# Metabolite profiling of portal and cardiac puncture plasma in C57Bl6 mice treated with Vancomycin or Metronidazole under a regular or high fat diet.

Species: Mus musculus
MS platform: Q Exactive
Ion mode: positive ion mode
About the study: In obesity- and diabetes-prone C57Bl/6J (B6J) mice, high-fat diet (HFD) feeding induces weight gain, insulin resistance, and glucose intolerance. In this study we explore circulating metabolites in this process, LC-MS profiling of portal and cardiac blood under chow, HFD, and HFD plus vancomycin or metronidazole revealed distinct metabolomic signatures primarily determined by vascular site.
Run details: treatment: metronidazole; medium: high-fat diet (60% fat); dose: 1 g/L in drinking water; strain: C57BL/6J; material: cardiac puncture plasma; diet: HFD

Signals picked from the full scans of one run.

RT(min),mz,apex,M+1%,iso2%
1.71,431.261,3.0e6,17,-
1.71,448.288,3.0e6,27,5
1.71,389.266,1.5e7,26,2
1.71,371.255,9.2e6,24,-
1.71,534.360,6.8e6,30,6
1.71,353.245,3.9e6,27,-
1.71,434.272,9.0e6,22,3
1.71,503.318,4.6e6,26,6
1.71,417.245,3.7e6,18,-
1.71,525.300,3.3e6,32,-
1.72,520.345,3.7e7,-,-
1.73,485.308,1.1e7,29,5
1.73,521.348,1.0e7,20,3
1.73,460.287,8.8e6,24,-
1.74,506.329,1.1e7,29,6
1.74,446.271,4.1e6,24,-
1.74,489.303,3.7e6,22,5
1.74,420.256,3.6e6,24,5
1.74,403.230,3.6e6,15,-
1.74,471.292,3.3e6,23,-
1.74,432.256,6.0e6,23,-
1.74,406.241,3.0e6,21,-
1.74,389.214,2.8e6,18,-
1.75,492.314,1.8e7,26,5
1.75,457.276,4.9e6,20,-
1.75,475.287,4.4e6,26,6
1.75,303.214,1.1e7,16,2
1.75,285.204,6.3e6,18,-
1.75,418.240,3.2e6,21,-
1.76,443.261,5.2e6,24,-
1.76,478.298,1.1e7,26,5
1.77,289.199,1.1e7,17,2
1.77,464.282,9.3e6,25,-
1.77,429.245,5.5e6,23,-
1.77,404.224,3.0e6,18,-
1.78,271.188,6.2e6,15,-
1.78,450.267,4.4e6,24,4
1.78,241.178,2.7e6,13,-
1.79,275.183,1.7e8,15,1
1.79,257.173,1.1e8,15,1
1.79,361.255,6.7e7,21,3
1.79,343.245,6.5e7,20,2
1.79,171.100,9.7e6,10,-
1.79,292.209,7.8e6,14,-
1.79,259.188,7.3e6,14,-
1.79,399.247,6.3e6,21,-
1.79,189.111,5.1e6,10,-
1.79,125.095,2.9e6,8,-
1.80,297.165,1.1e7,14,-
1.80,436.251,2.9e6,24,-
1.80,383.237,5.2e6,21,-
1.81,415.208,9.1e7,27,4
1.81,432.235,6.9e7,27,4
1.81,329.229,7.8e6,18,1
1.81,261.168,7.6e6,13,-
1.81,460.266,2.7e6,-,-
1.82,119.085,7.4e6,11,-
1.82,243.157,7.2e6,14,-
1.82,281.136,5.0e6,17,-
1.82,347.240,4.4e6,23,-
1.82,135.080,3.1e6,11,-
1.83,338.339,1.7e7,24,3
1.83,226.179,1.3e7,14,-
1.83,228.194,8.2e6,16,-
1.83,244.189,5.7e6,14,-
1.84,315.214,1.7e8,18,2
1.84,350.251,4.3e6,16,-
1.84,229.142,3.2e7,13,1
1.84,333.224,2.1e7,17,3
1.84,247.152,1.9e7,13,-
1.84,355.206,7.9e6,20,2
1.85,290.194,4.7e6,15,-
1.85,213.147,4.6e6,14,-
1.87,301.198,2.4e7,16,2
1.87,319.209,1.4e7,16,-
1.87,215.126,5.1e6,12,-
1.88,259.152,3.7e7,14,1
1.88,460.213,6.1e6,23,3
1.88,241.142,3.9e6,14,-
1.88,276.178,3.3e6,12,-
1.88,265.001,2.7e7,3,-
1.88,216.122,1.3e7,11,-
1.88,199.095,8.1e6,9,-
1.89,327.175,4.9e6,15,-
1.89,201.111,4.0e6,15,90
1.89,287.183,1.5e8,17,2
1.89,245.137,4.1e7,12,1
1.89,202.106,4.0e7,9,-
1.89,305.193,1.5e7,18,2
1.89,315.131,7.5e6,18,-
1.89,322.220,6.3e6,13,-
1.89,185.080,5.6e6,9,-
1.89,159.064,2.9e6,-,-
1.90,262.163,5.5e6,15,-
1.91,141.090,4.8e6,8,-
1.91,187.095,9.8e7,10,1
1.91,273.168,8.1e7,15,1
1.91,169.085,4.4e7,10,-
1.91,204.122,2.8e7,9,-
1.91,151.074,2.2e7,9,-
1.91,123.080,1.9e7,9,-
1.91,308.204,4.4e6,14,-
1.92,230.137,3.7e6,16,-
1.92,255.111,2.9e6,-,-
1.92,231.121,1.6e7,10,-
1.92,213.111,1.4e7,13,-
1.92,291.178,8.0e6,16,-
1.92,277.162,2.7e6,17,-
1.93,255.157,9.1e6,-,-
1.93,217.106,7.5e6,11,-
1.93,271.152,3.5e6,16,-
1.93,227.126,1.9e7,13,-
1.93,372.125,7.4e6,17,4
1.93,498.285,4.7e6,31,-
1.93,480.275,4.4e6,29,-
1.93,301.116,3.8e6,17,-
1.93,686.463,4.4e7,38,9
1.93,228.194,2.4e7,13,1
1.93,214.179,4.5e6,14,-
1.93,333.142,3.0e6,17,-
1.97,199.045,6.9e6,6,-
1.98,231.071,2.8e7,8,-
1.98,188.065,1.7e7,-,-
1.98,156.039,6.7e6,5,-
2.28,273.168,2.5e7,15,1
2.28,291.178,4.7e6,14,2
2.28,255.157,4.4e6,15,-
2.30,199.095,3.6e6,9,-
2.31,259.152,5.7e6,14,1
2.31,301.116,4.6e6,17,2
2.31,169.085,4.2e6,11,-
2.31,228.194,5.1e7,14,1
2.32,245.137,2.1e7,13,1
2.32,227.126,2.0e7,12,1
2.32,214.179,1.3e7,12,-
2.32,244.189,4.7e6,13,-
2.32,207.158,3.9e6,10,10
2.32,226.179,3.5e6,14,9
2.32,263.147,2.7e6,14,-
2.33,213.111,7.3e6,11,-
2.34,231.071,4.5e7,8,1
2.34,188.065,2.7e7,6,1
2.34,199.045,7.7e6,7,1
2.34,156.039,7.2e6,5,-
2.34,333.142,3.6e6,18,-
2.51,287.194,6.4e6,15,-
2.53,258.058,3.0e6,11,4
2.59,172.071,2.7e7,-,-
2.63,172.071,3.0e7,-,-
2.86,127.049,7.8e6,-,-
2.96,220.116,5.3e6,10,-
3.10,113.034,9.2e6,-,-
3.24,686.463,1.2e7,39,9
3.33,124.086,3.3e6,7,-
3.34,616.171,1.6e7,40,8
3.34,632.166,2.7e6,44,10
3.37,669.175,1.2e7,41,34
3.38,124.086,3.8e6,-,-
3.47,159.050,2.9e6,-,-
3.58,159.050,6.7e6,-,-
3.63,159.050,7.9e6,4,-
3.73,123.054,4.9e7,-,-
3.74,124.058,3.1e6,-,-
3.84,151.096,4.3e6,6,-
4.07,133.060,1.1e7,-,-
4.08,90.054,3.3e6,-,-
4.10,133.060,3.5e7,-,-
4.13,134.063,3.6e6,2,-
4.14,90.054,1.3e7,3,1
4.14,133.060,6.9e7,5,1
4.14,115.050,4.5e7,5,-
4.18,475.834,1.1e7,8,96
4.18,473.836,3.6e6,10,-
4.18,479.830,3.1e6,-,-
4.20,90.054,8.8e6,-,-
4.22,141.017,2.8e6,-,-
4.26,195.122,8.0e6,-,-
4.26,245.075,6.8e6,10,1
4.32,153.065,3.9e6,8,1
4.55,139.049,4.9e6,6,-
4.65,244.062,3.7e6,10,4
4.66,130.158,2.8e6,8,-
4.67,126.021,3.6e6,2,4
4.67,168.031,3.4e6,5,4
4.69,81.016,2.2e7,-,-
4.69,79.021,9.8e8,-,-
4.70,74.096,4.3e6,4,-
4.72,79.021,2.6e9,2,-
4.73,79.021,3.3e9,-,-
4.75,80.020,3.0e7,-,-
4.76,82.020,4.3e6,-,-
4.77,79.021,3.5e9,-,-
4.77,157.034,2.8e8,-,-
4.77,158.034,4.6e6,-,-
4.78,81.016,1.8e8,-,-
4.79,80.024,8.1e7,-,-
4.79,158.037,1.3e7,10,-
4.79,159.030,2.8e7,-,-
4.79,120.047,4.7e6,-,-
4.79,239.147,3.2e6,-,-
4.80,79.021,3.4e9,-,-
4.81,157.034,2.7e8,-,-
4.81,80.020,2.8e7,-,-
4.82,79.021,3.1e9,-,-
4.83,81.016,1.5e8,-,-
4.84,79.021,2.8e9,2,-
4.86,80.024,5.8e7,-,-
4.88,79.021,2.1e9,-,-
4.89,79.021,1.8e9,-,-
4.92,198.096,2.7e7,7,2
4.92,180.085,1.0e7,8,-
4.92,79.021,1.3e9,-,-
4.95,145.049,3.5e6,-,-
4.97,203.051,4.1e7,6,1
4.97,145.049,3.6e6,-,-
4.98,137.045,2.8e7,5,-
4.98,269.086,5.0e6,-,-
5.00,153.065,2.7e7,-,-
5.01,627.529,1.5e7,46,12
5.05,599.499,2.7e6,39,-
5.07,79.021,3.2e8,-,-
5.08,268.102,3.2e7,-,-
5.10,81.016,1.4e7,-,-
5.10,80.024,6.4e6,-,-
5.10,269.105,3.2e6,-,-
5.12,79.021,2.5e8,-,-
5.13,81.017,1.0e7,-,-
5.14,81.016,1.1e7,-,-
5.20,79.021,1.5e8,-,-
5.23,79.021,1.4e8,-,-
5.23,257.072,1.2e7,8,2
5.26,81.017,6.2e6,-,-
5.29,79.021,1.3e8,0,-
5.34,79.021,9.7e7,-,-
5.35,79.021,1.0e8,-,-
5.37,81.016,5.0e6,-,-
5.38,79.021,8.9e7,-,-
5.43,81.016,4.0e6,-,-
5.44,244.077,4.4e6,8,1
5.44,201.983,2.9e6,4,8
5.45,79.021,7.3e7,-,-
5.50,776.551,6.0e6,48,-
5.52,752.551,3.6e6,46,-
5.53,748.520,6.6e6,44,-
5.54,79.021,5.3e7,-,-
5.56,778.567,3.3e6,50,-
5.57,766.529,2.9e6,42,-
5.57,326.375,2.3e7,23,2
5.57,768.546,7.1e6,48,13
5.58,764.515,6.6e6,49,-
5.60,740.516,3.1e6,46,-
5.62,360.359,6.0e6,27,4
5.62,298.344,7.2e6,21,2
5.63,79.021,4.5e7,-,-
5.64,742.531,2.8e6,43,-
5.64,744.547,7.9e6,46,16
5.66,332.328,2.8e7,25,3
5.67,716.516,3.2e6,43,26
5.71,304.297,6.3e6,22,3
5.71,79.021,4.3e7,-,-
5.72,494.209,9.6e6,26,3
5.74,79.021,4.3e7,-,-
5.77,79.021,4.1e7,-,-
5.78,368.422,4.2e6,26,3
5.80,74.096,2.7e6,-,-
5.82,74.096,2.7e6,-,-
5.82,79.021,3.6e7,-,-
5.84,74.096,2.7e6,-,-
5.88,79.021,3.4e7,-,-
5.88,74.096,2.8e6,-,-
5.92,74.096,3.0e6,-,-
5.94,79.021,2.9e7,-,-
5.95,214.251,2.7e7,14,1
5.96,309.055,7.2e6,10,8
5.96,74.096,3.0e6,-,-
5.97,79.021,2.8e7,-,-
5.99,74.096,3.3e6,-,-
5.99,217.153,4.3e6,-,-
6.00,244.091,3.2e6,-,-
6.02,266.073,2.7e6,9,-
6.03,112.050,2.8e6,4,-
6.05,387.081,1.0e8,18,8
6.07,130.158,1.5e8,0,-
6.07,131.161,1.3e7,3,-
6.08,79.021,2.4e7,-,-
6.09,74.096,3.3e6,6,-
6.10,79.021,2.4e7,-,-
6.10,203.138,1.1e7,9,-
6.12,79.021,2.4e7,-,-
6.12,112.050,5.5e6,5,1
6.12,455.185,4.8e6,19,4
6.14,74.096,3.8e6,-,-
6.14,223.106,4.4e6,11,1
6.15,79.021,2.1e7,0,-
6.18,74.096,4.0e6,-,-
6.18,150.057,2.9e6,6,5
6.20,255.078,3.6e6,9,-
6.20,104.061,6.1e6,6,-
6.20,543.236,2.7e6,27,-
6.23,103.053,4.5e6,-,-
6.23,167.015,3.8e6,-,-
6.24,204.048,6.1e9,8,4
6.24,187.021,9.1e7,8,5
6.24,104.061,1.6e7,-,-
6.24,228.047,3.3e7,13,4
6.24,222.058,6.4e6,-,-
6.24,121.087,4.8e6,-,-
6.24,417.128,3.0e6,-,-
6.25,245.074,1.5e8,10,5
6.25,126.021,9.6e7,-,-
6.26,329.061,1.4e8,11,9
6.26,454.075,3.1e6,-,-
6.27,579.089,4.7e6,17,26
6.27,704.101,5.4e6,29,-
6.29,126.021,3.0e8,2,4
6.29,501.063,5.5e6,13,21
6.30,251.035,4.4e7,4,9
6.30,626.075,3.3e6,22,22
6.30,376.048,3.0e6,-,-
6.30,108.011,2.7e6,-,-
6.30,74.096,4.1e6,-,-
6.31,167.047,2.9e6,-,-
6.31,133.060,2.6e6,-,-
6.31,152.106,3.8e6,10,-
6.32,135.080,9.1e6,10,-
6.32,148.003,8.7e6,-,-
6.32,79.021,1.6e7,2,6
6.33,502.290,3.4e6,32,-
6.34,79.021,1.5e7,-,-
6.34,216.067,6.5e6,11,4
6.34,74.096,4.8e6,-,-
6.37,74.096,4.6e6,-,-
6.38,526.290,3.7e6,29,6
6.39,79.021,1.5e7,-,-
6.40,281.111,3.8e6,16,1
6.40,185.026,6.1e6,9,-
6.41,202.052,1.9e8,8,-
6.41,403.096,9.5e6,18,9
6.41,482.321,7.7e6,28,4
6.41,502.290,4.4e6,29,-
6.41,243.078,1.2e7,10,-
6.41,226.052,2.8e6,12,-
6.42,79.021,1.4e7,-,-
6.42,413.284,1.6e7,20,3
6.43,79.021,1.4e7,-,-
6.45,74.096,4.8e6,-,-
6.45,397.289,4.2e6,19,3
6.46,478.290,4.1e6,26,-
6.46,79.021,1.3e7,-,-
6.47,454.289,7.0e6,22,4
6.49,309.178,1.4e8,17,2
6.49,79.021,1.3e7,-,-
6.49,331.160,7.7e6,16,2
6.50,427.299,1.2e8,22,3
6.51,171.148,2.8e6,9,-
6.52,79.021,1.3e7,-,-
6.53,74.096,5.4e6,5,-
6.55,79.021,1.2e7,-,-
6.55,74.096,5.7e6,-,-
6.57,445.310,1.5e7,21,3
6.57,136.047,6.4e6,3,-
6.58,114.065,7.2e7,4,-
6.58,74.096,4.4e6,-,-
6.58,227.123,4.3e6,8,-
6.59,79.021,8.7e6,-,-
6.60,173.070,4.5e6,11,-
6.60,766.567,2.7e6,54,-
6.63,79.021,6.3e6,-,-
6.65,205.096,2.9e7,11,-
6.65,188.069,1.3e7,12,-
6.65,86.950,6.1e6,-,-
6.66,782.562,1.7e8,51,-
6.66,86.950,6.1e6,-,-
6.66,86.948,4.7e6,-,-
6.66,87.061,3.1e6,-,-
6.67,780.547,4.5e6,51,-
6.67,768.583,3.3e6,55,-
6.67,234.068,3.3e6,13,4
6.68,87.396,4.5e6,-,-
6.69,784.576,5.1e7,45,-
6.70,786.593,2.2e8,48,18
6.70,87.398,8.0e6,-,-
6.70,87.397,6.3e6,-,-
6.70,87.509,3.9e6,-,-
6.70,87.508,2.9e6,-,-
6.71,429.315,2.8e6,22,-
6.72,84.282,6.4e6,-,-
6.72,772.578,4.4e6,50,25
6.72,79.021,5.4e6,-,-
6.73,84.283,9.8e6,-,-
6.73,756.547,7.0e6,47,-
6.74,84.283,1.3e7,-,-
6.74,84.282,9.7e6,-,-
6.75,758.562,3.3e8,48,30
6.75,84.394,6.0e6,-,-
6.75,84.394,4.2e6,-,-
6.77,761.580,3.4e7,28,-
6.77,84.395,5.7e6,-,-
6.79,732.548,7.9e6,39,-
6.79,746.599,3.9e6,43,11
